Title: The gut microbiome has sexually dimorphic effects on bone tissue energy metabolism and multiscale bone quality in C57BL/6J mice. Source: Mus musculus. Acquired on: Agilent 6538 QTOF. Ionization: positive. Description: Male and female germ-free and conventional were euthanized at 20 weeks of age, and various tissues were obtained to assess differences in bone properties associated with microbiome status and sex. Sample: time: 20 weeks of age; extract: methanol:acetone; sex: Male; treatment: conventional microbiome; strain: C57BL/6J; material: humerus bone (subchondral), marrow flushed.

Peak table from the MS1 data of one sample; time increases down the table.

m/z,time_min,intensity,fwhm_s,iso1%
105.940,13.22,1.6e3,19,-
297.164,13.22,8.6e2,8,-
217.097,13.26,4.0e3,99,-
137.102,13.26,2.8e3,26,-
616.735,13.26,1.5e3,8,-
193.991,13.26,1.0e3,11,-
124.012,13.28,1.5e3,26,-
158.066,13.28,1.1e3,10,-
213.886,13.28,1.0e3,11,-
102.007,13.28,7.1e2,8,-
150.123,13.31,2.2e3,25,-
102.123,13.31,1.7e3,27,-
241.877,13.31,1.4e3,12,-
160.176,13.31,1.2e3,27,-
139.100,13.33,1.7e3,8,-
132.099,13.33,1.5e3,20,-
136.996,13.35,1.6e3,22,-
324.886,13.35,1.1e3,27,-
215.083,13.35,9.0e2,23,-
128.960,13.35,8.9e2,14,-
625.741,13.35,6.8e2,10,-
130.998,13.37,1.6e3,53,-
305.148,13.37,1.5e3,18,-
104.104,13.37,7.7e2,31,-
124.963,13.40,4.2e3,30,-
111.943,13.42,1.5e3,14,-
132.899,13.42,1.1e3,37,-
116.973,13.42,1.1e3,14,-
141.933,13.42,1.1e3,12,-
197.910,13.42,1.1e3,14,-
107.006,13.44,1.3e3,23,-
100.074,13.47,1.6e3,37,-
220.927,13.47,1.4e3,10,-
294.896,13.47,1.1e3,20,-
114.955,13.49,2.2e3,69,-
285.271,13.49,1.5e3,16,-
243.936,13.49,1.3e3,44,-
124.152,13.51,1.6e3,16,-
139.002,13.51,1.2e3,8,-
123.007,13.51,8.6e2,33,-
197.915,13.53,1.1e3,7,-
220.932,13.56,1.9e3,53,-
241.877,13.56,1.1e3,10,-
164.925,13.58,1.4e3,86,-
381.291,13.58,1.1e3,71,-
204.884,13.60,1.2e3,19,-
120.078,13.60,1.1e3,22,-
139.104,13.60,1.0e3,26,-
161.101,13.60,9.9e2,11,-
110.956,13.62,9.4e2,15,-
319.219,13.62,8.3e2,30,-
256.902,13.65,1.2e3,31,-
114.918,13.65,1.1e3,12,-
220.875,13.65,8.6e2,23,-
267.113,13.67,1.2e3,46,-
295.188,13.67,1.1e3,31,-
143.991,13.69,2.0e3,48,-
288.912,13.69,1.3e3,12,-
305.239,13.69,8.1e2,10,-
102.127,13.72,1.4e3,40,-
222.895,13.72,1.2e3,16,-
102.937,13.72,1.1e3,15,-
175.118,13.72,1.1e3,8,-
100.932,13.74,1.7e3,8,-
243.936,13.74,1.3e3,23,-
250.174,13.74,9.7e2,11,-
195.909,13.76,1.0e3,22,-
102.123,13.78,1.5e3,16,-
126.997,13.78,1.5e3,31,-
1243.957,13.78,1.2e3,69,-
162.123,13.78,1.1e3,27,-
160.176,13.81,1.0e3,22,-
121.086,13.81,7.3e2,10,-
137.106,13.83,4.1e3,38,-
126.961,13.83,2.3e3,16,-
109.099,13.83,1.1e3,14,-
102.007,13.83,9.3e2,14,-
124.012,13.85,1.3e3,25,-
226.901,13.85,1.3e3,30,-
120.964,13.87,2.4e3,29,-
114.088,13.87,1.3e3,20,-
109.987,13.87,1.1e3,53,-
120.078,13.87,1.1e3,15,-
193.159,13.87,1.0e3,12,-
157.886,13.87,8.1e2,11,-
231.905,13.90,2.1e3,110,-
256.902,13.90,1.1e3,20,-
214.915,13.92,3.3e3,215,-
217.103,13.94,2.9e3,10,-
158.976,13.96,1.6e3,11,-
193.991,13.96,1.3e3,8,-
250.174,13.96,8.8e2,14,-
221.874,13.96,8.4e2,15,-
139.100,14.01,1.3e3,12,-
381.291,14.03,1.1e3,16,-
121.086,14.03,1.0e3,14,-
137.958,14.06,1.8e3,12,-
138.097,14.08,8.2e3,34,-
102.937,14.08,1.3e3,26,-
110.970,14.08,1.1e3,14,-
288.918,14.10,1.4e3,50,-
158.972,14.10,1.2e3,11,-
134.940,14.10,1.0e3,14,-
215.119,14.10,9.6e2,18,-
124.963,14.12,3.6e3,50,-
198.909,14.12,1.8e3,61,-
1521.949,14.12,1.1e3,42,-
239.228,14.12,8.3e2,12,-
156.135,14.15,8.9e2,11,-
108.080,14.17,2.2e3,10,-
148.110,14.17,1.4e3,45,-
110.067,14.17,1.2e3,40,-
217.103,14.19,3.1e3,7,-
353.263,14.19,2.0e3,37,-
139.104,14.19,1.5e3,18,-
124.148,14.19,1.4e3,16,-
269.129,14.19,7.4e2,16,-
120.968,14.21,2.3e3,42,-
140.915,14.21,1.5e3,10,-
126.961,14.24,1.8e3,19,-
120.078,14.24,1.2e3,45,-
218.915,14.26,1.5e3,16,-
116.928,14.26,1.3e3,56,-
137.962,14.28,2.6e3,108,-
161.977,14.28,1.4e3,26,-
240.953,14.28,1.3e3,10,-
437.190,14.28,1.1e3,10,-
102.053,14.28,1.1e3,30,-
160.176,14.28,9.2e2,8,-
137.102,14.31,2.5e3,42,-
176.926,14.31,1.0e3,11,-
270.912,14.31,6.7e2,11,-
130.155,14.33,1.7e3,67,-
212.140,14.33,1.3e3,44,-
162.912,14.33,1.1e3,11,-
142.945,14.33,1.1e3,10,-
114.088,14.33,9.7e2,11,-
141.933,14.35,1.1e3,8,-
193.972,14.35,9.3e2,10,-
143.995,14.37,2.1e3,25,-
226.901,14.37,1.6e3,10,-
241.877,14.37,8.0e2,15,-
305.148,14.40,1.6e3,60,-
123.007,14.40,9.0e2,25,-
217.097,14.42,3.5e3,12,-
111.940,14.42,1.5e3,33,-
158.959,14.42,1.5e3,41,-
300.910,14.42,1.2e3,25,-
102.127,14.42,1.2e3,20,-
126.089,14.42,8.0e2,11,-
108.077,14.44,2.4e3,46,-
425.210,14.44,1.3e3,23,-
120.964,14.46,2.4e3,16,-
226.906,14.46,1.3e3,15,-
148.105,14.49,1.5e3,10,-
102.123,14.49,1.2e3,18,-
243.936,14.49,1.2e3,31,-
162.123,14.49,1.2e3,18,-
204.884,14.49,1.1e3,26,-
215.119,14.49,1.1e3,12,-
146.077,14.51,9.5e2,19,-
150.123,14.53,2.5e3,31,-
250.174,14.53,9.4e2,8,-
220.932,14.56,1.3e3,19,-
134.093,14.58,1.4e3,49,-
437.183,14.58,1.4e3,30,-
124.959,14.60,3.0e3,22,-
137.102,14.60,2.4e3,15,-
132.099,14.60,1.5e3,31,-
193.159,14.60,1.4e3,11,-
295.188,14.60,1.1e3,53,-
125.960,14.60,1.0e3,11,-
282.902,14.60,8.5e2,7,-
293.202,14.60,8.2e2,12,-
137.106,14.62,3.1e3,40,-
324.886,14.62,9.1e2,16,-
217.103,14.65,3.4e3,15,-
128.948,14.65,1.7e3,26,-
218.915,14.65,1.2e3,34,-
290.938,14.65,9.4e2,20,-
130.155,14.67,9.7e2,15,-
126.957,14.69,1.6e3,12,-
297.158,14.69,9.9e2,12,-
138.101,14.71,6.3e3,14,-
285.271,14.71,2.3e3,10,-
162.916,14.71,1.8e3,53,-
143.991,14.71,1.7e3,10,-
102.937,14.71,1.4e3,8,-
102.951,14.71,1.3e3,44,-
201.883,14.74,9.5e2,8,-
120.964,14.76,2.5e3,11,-
116.973,14.76,1.4e3,71,-
126.997,14.76,1.4e3,56,-
126.062,14.76,1.2e3,10,-
240.953,14.76,1.0e3,15,-
226.152,14.78,1.3e3,16,-
239.234,14.78,1.2e3,34,-
1521.951,14.78,1.1e3,102,-
289.119,14.78,9.7e2,15,-
114.955,14.80,1.9e3,15,-
